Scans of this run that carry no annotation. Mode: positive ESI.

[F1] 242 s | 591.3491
pico 233.1104 intens. 17
pico 278.1726 intens. 100
pico 279.1761 intens. 22

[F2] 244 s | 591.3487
pico 233.1098 intens. 13
pico 278.1721 intens. 100
pico 279.1760 intens. 23

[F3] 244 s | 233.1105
pico 91.0083 intens. 37
pico 105.0273 intens. 21
pico 115.0117 intens. 15
pico 117.0284 intens. 30
pico 132.9220 intens. 11
pico 141.0329 intens. 21
pico 148.9385 intens. 16
pico 152.9743 intens. 11
pico 155.0520 intens. 25
pico 166.9507 intens. 13
pico 178.0496 intens. 17
pico 189.0420 intens. 14
pico 190.0496 intens. 23
pico 191.0574 intens. 42
pico 195.9276 intens. 11
pico 203.0592 intens. 75
pico 204.0667 intens. 41
pico 205.0740 intens. 51
pico 217.0757 intens. 32
pico 218.0848 intens. 100
pico 219.0881 intens. 19
pico 233.1080 intens. 51

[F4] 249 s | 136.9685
pico 78.9734 intens. 10
pico 85.9567 intens. 12
pico 94.9638 intens. 100
pico 95.9532 intens. 9
pico 103.9711 intens. 31
pico 119.8784 intens. 5
pico 120.9911 intens. 6
pico 124.9691 intens. 9

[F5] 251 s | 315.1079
pico 98.9317 intens. 33
pico 104.9908 intens. 29
pico 116.9466 intens. 16
pico 134.9599 intens. 16
pico 149.0257 intens. 100
pico 150.0291 intens. 9
pico 152.9751 intens. 21
pico 176.9597 intens. 13
pico 194.9728 intens. 61
pico 196.9700 intens. 5
pico 197.9477 intens. 5
pico 212.9863 intens. 47
pico 214.9956 intens. 4
pico 215.9597 intens. 10

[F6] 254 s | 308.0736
pico 74.8818 intens. 7
pico 116.9476 intens. 7
pico 125.0576 intens. 5
pico 136.9373 intens. 9
pico 151.0404 intens. 6
pico 152.9124 intens. 38
pico 154.9106 intens. 7
pico 154.9532 intens. 11
pico 155.9795 intens. 5
pico 170.9246 intens. 51
pico 172.9230 intens. 21
pico 172.9667 intens. 10
pico 173.9129 intens. 5
pico 186.8986 intens. 9
pico 188.9387 intens. 100
pico 189.9478 intens. 9
pico 190.9368 intens. 28
pico 206.9549 intens. 10
pico 208.9551 intens. 5
pico 248.9481 intens. 11
pico 308.0756 intens. 27

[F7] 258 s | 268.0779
pico 184.0830 intens. 58
pico 185.0876 intens. 10
pico 196.0865 intens. 3
pico 212.0816 intens. 46
pico 213.0869 intens. 7
pico 215.0000 intens. 3
pico 268.0782 intens. 100

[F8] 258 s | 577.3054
pico 233.1098 intens. 14
pico 278.1725 intens. 100
pico 279.1761 intens. 21
pico 322.0887 intens. 9

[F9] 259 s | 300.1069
pico 184.0836 intens. 6
pico 212.0817 intens. 14
pico 268.0779 intens. 100
pico 269.0816 intens. 16
pico 286.0901 intens. 13

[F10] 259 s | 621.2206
pico 322.0908 intens. 100
pico 323.0941 intens. 19
pico 393.9615 intens. 6
pico 413.9681 intens. 5
pico 415.9635 intens. 6
pico 455.9814 intens. 7
pico 475.9883 intens. 8
pico 477.9823 intens. 13
pico 540.0036 intens. 37
pico 541.0066 intens. 4
pico 558.0151 intens. 15

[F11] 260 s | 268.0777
pico 123.0412 intens. 5
pico 133.0664 intens. 5
pico 166.9513 intens. 10
pico 184.0840 intens. 81
pico 185.0867 intens. 21
pico 212.0826 intens. 70
pico 268.0781 intens. 100

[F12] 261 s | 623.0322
pico 322.0909 intens. 100
pico 323.0942 intens. 22
pico 331.9400 intens. 4
pico 351.9475 intens. 4
pico 393.9604 intens. 9
pico 413.9680 intens. 6
pico 415.9636 intens. 7
pico 455.9805 intens. 9
pico 475.9881 intens. 11
pico 477.9839 intens. 21
pico 540.0028 intens. 59
pico 541.0067 intens. 8
pico 558.0161 intens. 19
pico 623.0321 intens. 80

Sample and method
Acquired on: impact HD
Run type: pooled QC
Study: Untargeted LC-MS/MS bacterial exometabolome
